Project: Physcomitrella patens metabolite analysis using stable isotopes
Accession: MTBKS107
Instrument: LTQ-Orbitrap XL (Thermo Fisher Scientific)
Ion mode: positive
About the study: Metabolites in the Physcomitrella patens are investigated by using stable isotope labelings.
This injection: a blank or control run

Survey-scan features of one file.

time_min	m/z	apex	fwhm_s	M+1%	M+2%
18.30	171.146	4.3e3	30	-	-
18.30	157.086	4.0e3	191	-	-
18.30	171.152	3.6e3	76	-	-
18.30	578.558	3.6e3	14	-	-
18.30	182.982	3.2e3	37	-	-
18.30	227.987	3.1e3	50	-	-
18.34	255.159	3.3e3	37	-	-
18.34	239.983	3.2e3	121	-	-
18.34	684.203	3.1e3	89	-	-
18.38	119.014	2.4e4	508	-	-
18.38	236.184	5.8e3	50	-	-
18.38	583.166	4.9e3	12	-	-
18.38	200.184	4.5e3	329	-	-
18.38	197.154	3.3e3	164	-	-
18.46	440.134	1.2e4	9	-	-
18.46	141.091	5.3e3	95	-	-
18.50	578.595	3.7e3	31	-	-
18.50	578.762	3.6e3	64	-	-
18.53	152.477	7.0e3	12	-	-
18.53	138.507	4.3e3	111	-	-
18.53	188.619	3.6e3	241	-	-
18.57	289.237	8.2e3	448	-	-
18.57	579.150	6.6e3	12	-	-
18.57	413.266	6.2e3	233	-	-
18.57	203.110	4.9e3	57	-	-
18.57	668.109	4.3e3	14	-	-
18.61	358.207	7.6e3	12	-	-
18.61	481.061	5.1e3	14	-	-
18.61	283.225	4.2e3	187	-	-
18.61	578.855	4.1e3	61	-	-
18.65	186.964	3.5e3	147	-	-
18.69	147.044	1.1e4	10	-	-
18.69	867.213	4.5e3	17	-	-
18.69	245.120	3.5e3	54	-	-
18.77	166.107	3.2e3	57	-	-
18.77	578.841	3.0e3	57	-	-
18.81	130.161	4.5e3	17	-	-
18.85	186.953	1.0e4	39	-	-
18.85	232.976	7.1e3	12	-	-
18.85	232.984	5.6e3	19	-	-
